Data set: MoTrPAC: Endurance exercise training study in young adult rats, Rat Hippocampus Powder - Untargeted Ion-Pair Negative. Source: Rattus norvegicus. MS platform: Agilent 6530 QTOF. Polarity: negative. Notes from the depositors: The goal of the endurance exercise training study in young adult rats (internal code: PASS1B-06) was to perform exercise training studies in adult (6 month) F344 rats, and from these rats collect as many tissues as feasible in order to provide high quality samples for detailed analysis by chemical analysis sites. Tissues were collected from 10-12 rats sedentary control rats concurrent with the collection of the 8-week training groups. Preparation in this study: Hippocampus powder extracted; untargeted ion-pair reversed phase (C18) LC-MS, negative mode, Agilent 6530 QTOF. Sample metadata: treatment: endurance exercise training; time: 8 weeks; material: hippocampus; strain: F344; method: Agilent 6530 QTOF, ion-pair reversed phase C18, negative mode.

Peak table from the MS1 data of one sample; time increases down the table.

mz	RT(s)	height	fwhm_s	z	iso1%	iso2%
682.030	789	1.0e3	6	-	-	-
356.171	790	2.4e3	6	-	-	-
693.047	790	1.6e3	10	-	-	-
647.037	790	1.5e3	16	-	-	-
132.924	790	1.5e3	14	-	-	-
613.032	790	1.4e3	31	-	-	-
569.018	790	1.4e3	7	-	-	-
587.016	790	1.3e3	40	-	-	-
357.173	790	1.2e3	5	-	-	-
807.046	790	1.1e3	20	-	-	-
861.040	790	1.1e3	11	-	-	-
775.047	790	1.1e3	6	-	-	-
911.035	790	1.0e3	11	-	-	-
941.045	790	1.0e3	12	-	-	-
778.045	790	9.7e2	13	-	-	-
593.026	791	1.7e3	42	-	-	-
621.036	791	1.7e3	15	-	-	-
827.051	791	1.7e3	8	-	-	-
758.059	791	1.3e3	9	-	-	-
649.027	791	1.2e3	13	-	-	-
829.040	791	1.1e3	18	-	-	-
760.047	791	1.1e3	10	-	-	-
891.045	791	1.0e3	13	-	-	-
881.030	791	1.0e3	7	-	-	-
474.978	791	9.9e2	38	-	-	-
473.217	791	9.3e2	6	-	-	-
762.053	791	9.3e2	12	-	-	-
619.037	792	1.7e3	7	-	-	-
729.044	792	1.6e3	27	-	-	-
623.038	792	1.4e3	7	-	-	-
688.036	792	1.1e3	11	-	-	-
537.020	792	1.0e3	8	-	-	-
915.058	792	1.0e3	5	-	-	-
609.026	793	1.2e3	13	-	-	-
712.034	793	1.1e3	14	-	-	-
985.008	793	1.0e3	9	-	-	-
722.035	793	1.0e3	9	-	-	-
563.022	793	9.3e2	6	-	-	-
689.041	794	1.8e3	18	1	51	-
819.047	794	1.7e3	17	-	-	-
627.038	794	1.5e3	6	-	-	-
607.031	794	1.4e3	26	-	-	-
708.041	794	9.4e2	11	-	-	-
798.057	794	9.2e2	4	-	-	-
615.026	795	1.7e3	6	-	-	-
717.045	795	1.7e3	23	-	-	-
685.049	795	1.4e3	6	-	-	-
628.036	795	1.3e3	13	-	-	-
599.031	795	1.2e3	21	-	-	-
907.047	795	1.1e3	9	-	-	-
943.052	795	1.0e3	7	-	-	-
669.043	796	1.8e3	11	1	59	-
731.046	796	1.7e3	9	-	-	-
817.038	796	1.6e3	7	-	-	-
680.043	796	1.3e3	18	-	-	-
660.040	796	1.0e3	10	-	-	-
704.045	796	1.0e3	16	-	-	-
828.034	796	9.8e2	8	-	-	-
549.018	796	9.5e2	19	-	-	-
682.039	796	9.4e2	7	-	-	-
633.035	797	2.0e3	27	-	-	-
795.041	797	1.6e3	9	-	-	-
617.024	797	1.5e3	13	-	-	-
623.026	797	1.4e3	32	-	-	-
583.037	797	1.3e3	15	-	-	-
764.034	797	1.0e3	11	-	-	-
545.015	797	9.3e2	13	-	-	-
631.028	798	1.9e3	49	-	-	-
625.031	798	1.6e3	30	-	-	-
698.042	798	1.2e3	25	-	-	-
635.034	798	1.2e3	18	-	-	-
740.048	798	1.2e3	11	-	-	-
812.034	798	1.0e3	11	-	-	-
727.032	799	2.1e3	34	-	-	-
821.035	799	1.8e3	22	-	-	-
780.049	799	1.5e3	9	-	-	-
587.020	799	1.4e3	17	-	-	-
903.044	799	1.3e3	21	-	-	-
901.041	799	1.2e3	15	-	-	-
802.044	799	1.2e3	18	-	-	-
646.036	799	1.1e3	37	-	-	-
742.042	799	1.0e3	7	-	-	-
748.054	799	1.0e3	6	-	-	-
842.042	799	9.7e2	7	-	-	-
702.037	799	9.7e2	9	-	-	-
726.041	799	9.5e2	9	-	-	-
705.047	800	2.0e3	26	-	-	-
619.026	800	1.9e3	31	-	-	-
787.042	800	1.9e3	24	-	-	-
681.027	800	1.8e3	51	-	-	-
849.041	800	1.7e3	17	-	-	-
615.031	800	1.6e3	11	1	52	-
643.030	800	1.6e3	29	-	-	-
683.044	800	1.6e3	9	-	-	-
112.986	800	1.6e3	26	-	-	-
745.034	800	1.3e3	10	-	-	-
907.061	800	1.3e3	12	-	-	-
513.996	800	1.1e3	7	-	-	-
810.058	800	9.2e2	12	-	-	-
973.051	800	9.2e2	18	-	-	-
697.038	801	2.2e3	17	-	-	-
691.042	801	1.9e3	28	-	-	-
813.048	801	1.6e3	11	-	-	-
909.056	801	1.4e3	24	-	-	-
891.045	801	1.4e3	9	-	-	-
724.033	801	1.1e3	9	-	-	-
577.026	801	1.1e3	7	-	-	-
732.036	801	1.1e3	12	-	-	-
937.049	801	1.0e3	24	-	-	-
648.032	801	1.0e3	7	-	-	-
571.022	801	9.6e2	8	-	-	-
665.036	802	2.3e3	54	-	-	-
671.039	802	1.8e3	20	-	-	-
875.048	802	1.7e3	28	-	-	-
601.031	802	1.5e3	34	-	-	-
652.034	802	1.4e3	9	-	-	-
772.052	802	1.2e3	9	-	-	-
660.053	802	1.0e3	9	-	-	-
740.033	802	1.0e3	25	-	-	-
633.033	803	1.8e3	23	-	-	-
839.036	803	1.8e3	12	-	-	-
933.063	803	1.7e3	13	-	-	-
799.046	803	1.7e3	22	-	-	-
639.032	803	1.6e3	37	-	-	-
627.032	803	1.5e3	28	-	-	-
734.043	803	1.2e3	18	-	-	-
776.034	803	1.1e3	12	-	-	-
963.062	803	1.1e3	12	-	-	-
995.079	803	1.0e3	12	-	-	-
537.342	803	9.7e2	6	-	-	-
853.053	804	2.2e3	39	-	-	-
819.036	804	2.0e3	12	-	-	-
551.029	804	1.9e3	44	-	-	-
659.039	804	1.8e3	44	-	-	-
707.049	804	1.7e3	10	-	-	-
833.043	804	1.6e3	21	-	-	-
794.054	804	1.4e3	7	-	-	-
621.026	804	1.2e3	10	-	-	-
961.054	804	1.1e3	8	-	-	-
692.043	804	1.1e3	9	-	-	-
720.025	804	1.1e3	14	-	-	-
591.025	804	1.0e3	11	-	-	-
830.060	804	9.7e2	4	-	-	-
569.021	804	9.5e2	8	-	-	-
735.045	805	2.1e3	29	-	-	-
745.045	805	1.9e3	12	-	-	-
661.035	805	1.9e3	29	-	-	-
845.048	805	1.9e3	19	-	-	-
641.036	805	1.8e3	37	-	-	-
881.049	805	1.7e3	18	1	52	-
647.030	805	1.6e3	12	-	-	-
643.037	805	1.5e3	15	-	-	-
913.058	805	1.5e3	21	-	-	-
931.059	805	1.5e3	18	-	-	-
792.035	805	1.2e3	9	-	-	-
848.051	805	1.1e3	10	-	-	-
923.059	805	1.0e3	7	-	-	-
688.044	805	9.9e2	14	-	-	-
902.067	805	9.4e2	12	-	-	-
514.285	806	3.5e3	7	1	36	-
799.050	806	2.3e3	30	-	-	-
723.042	806	2.2e3	45	-	-	-
651.030	806	2.1e3	27	-	-	-
458.241	806	1.9e3	8	-	-	-
865.054	806	1.8e3	11	-	-	-
649.029	806	1.7e3	27	-	-	-
899.053	806	1.6e3	19	-	-	-
617.036	806	1.4e3	13	-	-	-
754.050	806	1.4e3	30	-	-	-
636.013	806	1.3e3	37	-	-	-
947.055	806	1.3e3	32	-	-	-
915.067	806	1.2e3	30	-	-	-
581.027	806	1.1e3	9	-	-	-
589.037	806	9.3e2	8	-	-	-
821.049	807	2.2e3	13	-	-	-
711.036	807	2.1e3	8	-	-	-
803.047	807	2.1e3	47	-	-	-
725.045	807	1.9e3	7	1	71	-
717.045	807	1.8e3	16	-	-	-
685.044	807	1.7e3	9	-	-	-
851.053	807	1.7e3	13	-	-	-
673.043	807	1.6e3	28	1	58	-
885.053	807	1.6e3	33	-	-	-
730.041	807	1.4e3	24	-	-	-
678.025	807	1.4e3	9	-	-	-
836.057	807	1.2e3	8	-	-	-
756.054	807	1.2e3	7	-	-	-
632.031	807	1.1e3	9	-	-	-
969.061	807	9.7e2	14	-	-	-
816.048	807	9.6e2	7	-	-	-
555.353	808	3.1e3	6	-	-	-
316.921	808	2.5e3	7	-	-	-
677.038	808	2.3e3	21	-	-	-
699.033	808	2.0e3	17	1	67	-
823.049	808	1.9e3	8	-	-	-
781.051	808	1.8e3	25	-	-	-
861.050	808	1.7e3	21	-	-	-
657.039	808	1.7e3	29	-	-	-
911.053	808	1.7e3	17	-	-	-
810.065	808	1.5e3	7	-	-	-
597.041	808	1.3e3	11	-	-	-
609.024	808	1.2e3	6	-	-	-
744.043	808	1.2e3	6	-	-	-
925.056	808	1.1e3	16	-	-	-
658.053	808	1.1e3	8	-	-	-
941.060	808	9.8e2	15	-	-	-
695.034	809	2.2e3	44	-	-	-
713.033	809	2.1e3	38	1	61	-
870.055	809	1.4e3	16	-	-	-
1122.997	809	1.3e3	34	-	-	-
684.035	809	1.2e3	13	-	-	-
935.061	809	1.2e3	12	-	-	-
945.063	809	1.2e3	33	-	-	-
800.047	809	1.1e3	10	-	-	-
874.045	809	9.8e2	14	-	-	-
939.054	809	9.7e2	22	-	-	-
719.032	810	2.9e3	32	-	-	-
841.051	810	2.2e3	33	-	-	-
805.053	810	2.1e3	17	-	-	-
847.056	810	2.0e3	39	-	-	-
867.057	810	2.0e3	10	-	-	-
637.024	810	2.0e3	18	-	-	-
863.057	810	1.9e3	21	-	-	-
865.064	810	1.6e3	19	-	-	-
850.050	810	1.6e3	30	-	-	-
629.026	810	1.4e3	11	-	-	-
752.051	810	1.4e3	25	-	-	-
826.042	810	1.4e3	19	-	-	-
626.026	810	1.3e3	18	-	-	-
917.063	810	1.3e3	33	-	-	-
772.039	810	1.2e3	9	-	-	-
832.044	810	1.2e3	14	-	-	-
951.058	810	1.1e3	15	-	-	-
965.065	810	9.7e2	31	-	-	-
769.043	811	2.3e3	56	-	-	-
859.058	811	1.8e3	8	-	-	-
685.033	811	1.8e3	25	-	-	-
903.056	811	1.7e3	17	-	-	-
919.041	811	1.5e3	12	1	60	-
760.036	811	1.4e3	25	-	-	-
955.063	811	1.3e3	21	-	-	-
603.021	811	1.2e3	20	1	57	-
561.027	811	1.1e3	5	-	-	-
555.020	811	1.0e3	45	-	-	-
652.023	811	9.8e2	5	-	-	-
775.040	812	2.6e3	43	-	-	-
675.035	812	2.3e3	51	-	-	-
749.049	812	2.2e3	33	-	-	-
811.050	812	2.2e3	33	-	-	-
855.051	812	2.2e3	41	1	48	93
687.027	812	1.8e3	27	-	-	-
645.032	812	1.7e3	37	-	-	-
659.032	812	1.7e3	9	1	68	-
605.021	812	1.5e3	15	-	-	-
905.052	812	1.5e3	38	-	-	-
814.048	812	1.5e3	18	-	-	-
892.061	812	1.4e3	21	-	-	-
802.057	812	1.3e3	9	-	-	-
896.066	812	1.2e3	11	-	-	-
553.027	812	9.9e2	9	-	-	-
765.044	813	2.7e3	45	-	-	-
751.039	813	2.6e3	26	-	-	-
787.052	813	2.6e3	17	1	65	-
807.045	813	2.5e3	37	-	-	-
773.044	813	2.5e3	45	-	-	-
743.040	813	2.2e3	51	-	-	-
669.027	813	2.1e3	14	-	-	-
663.030	813	2.0e3	49	-	-	-
868.061	813	2.0e3	28	-	-	-
829.046	813	2.0e3	20	-	-	-
871.056	813	1.9e3	22	1	53	-
753.054	813	1.9e3	21	-	-	-
877.060	813	1.7e3	26	-	-	-
828.051	813	1.7e3	17	-	-	-
706.038	813	1.6e3	15	-	-	-
647.038	813	1.6e3	13	-	-	-
780.045	813	1.6e3	9	-	-	-
671.038	813	1.6e3	9	-	-	-
919.058	813	1.5e3	29	-	-	-
842.040	813	1.4e3	9	-	-	-
742.031	813	1.4e3	18	-	-	-
907.060	813	1.4e3	26	-	-	-
882.058	813	1.4e3	6	-	-	-
678.039	813	1.3e3	11	-	-	-
854.061	813	1.2e3	10	-	-	-
569.015	813	1.1e3	14	-	-	-
970.070	813	9.9e2	32	-	-	-
959.074	813	9.4e2	10	-	-	-
785.046	814	2.5e3	19	-	-	-
767.049	814	2.5e3	46	-	-	-
727.038	814	2.2e3	29	-	-	-
763.038	814	2.2e3	49	-	-	-
705.025	814	2.2e3	8	-	-	-
693.037	814	2.2e3	25	-	-	-
739.041	814	2.1e3	29	1	70	109
805.044	814	2.1e3	35	-	-	-
691.034	814	2.1e3	33	-	-	-
861.059	814	2.0e3	22	-	-	-
825.053	814	2.0e3	15	-	-	-
661.025	814	1.9e3	9	-	-	-
655.039	814	1.8e3	23	-	-	-
795.049	814	1.8e3	7	-	-	-
929.055	814	1.4e3	28	1	56	-
844.053	814	1.4e3	39	-	-	-
732.048	814	1.3e3	14	-	-	-
617.016	814	1.3e3	13	-	-	-
941.076	814	1.2e3	16	-	-	-
702.051	814	1.2e3	7	-	-	-
696.042	814	1.2e3	19	-	-	-
985.004	814	1.1e3	28	-	-	-
904.068	814	1.1e3	11	-	-	-
957.976	814	9.7e2	8	-	-	-
447.135	815	2.8e3	6	-	-	-
813.054	815	2.5e3	23	-	-	-
809.047	815	2.4e3	50	-	-	-
819.052	815	2.3e3	30	-	-	-
757.040	815	2.2e3	51	1	64	-
731.033	815	2.1e3	40	-	-	-
767.042	815	2.1e3	13	-	-	-
837.050	815	1.9e3	28	-	-	-
687.042	815	1.9e3	15	-	-	-
750.048	815	1.6e3	17	-	-	-
690.039	815	1.5e3	23	-	-	-
730.042	815	1.5e3	8	-	-	-
666.031	815	1.4e3	26	-	-	-
746.039	815	1.4e3	11	-	-	-
532.111	815	1.4e3	11	-	-	-
720.037	815	1.3e3	7	-	-	-
640.030	815	1.1e3	11	-	-	-
510.129	815	1.0e3	7	-	-	-
789.050	816	2.7e3	25	1	54	90
709.039	816	2.5e3	46	1	55	87
881.063	816	1.9e3	28	-	-	-
778.049	816	1.7e3	12	-	-	-
887.053	816	1.7e3	34	-	-	-
699.025	816	1.7e3	22	-	-	-
879.053	816	1.6e3	10	-	-	-
897.063	816	1.5e3	33	-	-	-
756.040	816	1.5e3	10	-	-	-
635.032	816	1.4e3	14	-	-	-
836.047	816	1.4e3	12	-	-	-
752.066	816	1.3e3	8	-	-	-
611.026	816	1.1e3	12	-	-	-
636.029	816	1.1e3	7	-	-	-
928.066	816	9.2e2	6	-	-	-
801.045	817	2.5e3	38	1	61	-
831.051	817	1.9e3	26	-	-	-
472.004	817	1.9e3	9	-	-	-
862.058	817	1.9e3	35	-	-	-
893.057	817	1.7e3	30	-	-	-
889.045	817	1.7e3	7	-	-	-
782.056	817	1.7e3	20	-	-	-
875.058	817	1.6e3	12	1	77	-
692.051	817	1.6e3	14	-	-	-
653.035	817	1.6e3	22	-	-	-
776.050	817	1.4e3	17	-	-	-
615.027	817	1.4e3	9	-	-	-
792.034	817	1.3e3	8	-	-	-
902.059	817	1.2e3	5	-	-	-
860.067	817	1.2e3	8	-	-	-
933.057	817	1.2e3	8	-	-	-
648.029	817	1.2e3	8	-	-	-
596.013	817	1.1e3	8	-	-	-
664.355	817	1.0e3	6	-	-	-
445.199	818	3.3e3	7	-	-	-
747.042	818	2.7e3	39	1	49	-
679.038	818	2.2e3	41	-	-	-
761.049	818	2.1e3	30	-	-	-
827.046	818	2.1e3	41	-	-	-
831.064	818	2.0e3	21	-	-	-
823.049	818	2.0e3	23	-	-	-
857.065	818	2.0e3	11	-	-	-
834.053	818	1.9e3	55	-	-	-
677.033	818	1.6e3	14	-	-	-
766.055	818	1.6e3	26	-	-	-
840.048	818	1.5e3	27	-	-	-
943.073	818	1.4e3	19	-	-	-
724.045	818	1.2e3	18	-	-	-
797.044	819	2.4e3	51	1	71	-
795.038	819	2.3e3	15	-	-	-
755.045	819	2.3e3	46	-	-	-
753.045	819	2.0e3	26	-	-	-
717.037	819	1.9e3	12	-	-	-
806.052	819	1.9e3	30	-	-	-
784.051	819	1.8e3	21	-	-	-
891.058	819	1.7e3	16	-	-	-
667.028	819	1.7e3	22	-	-	-
852.051	819	1.6e3	31	-	-	-
704.054	819	1.6e3	25	-	-	-
925.070	819	1.3e3	10	-	-	-
712.034	819	1.2e3	22	-	-	-
706.046	819	1.2e3	6	-	-	-
921.069	819	1.1e3	22	-	-	-
653.026	819	1.1e3	10	-	-	-
932.069	819	1.0e3	22	-	-	-
910.071	819	9.8e2	10	-	-	-
975.047	819	9.3e2	15	-	-	-
362.158	820	3.2e3	8	-	-	-
277.182	820	2.6e3	7	-	-	-
771.047	820	2.5e3	47	-	-	-
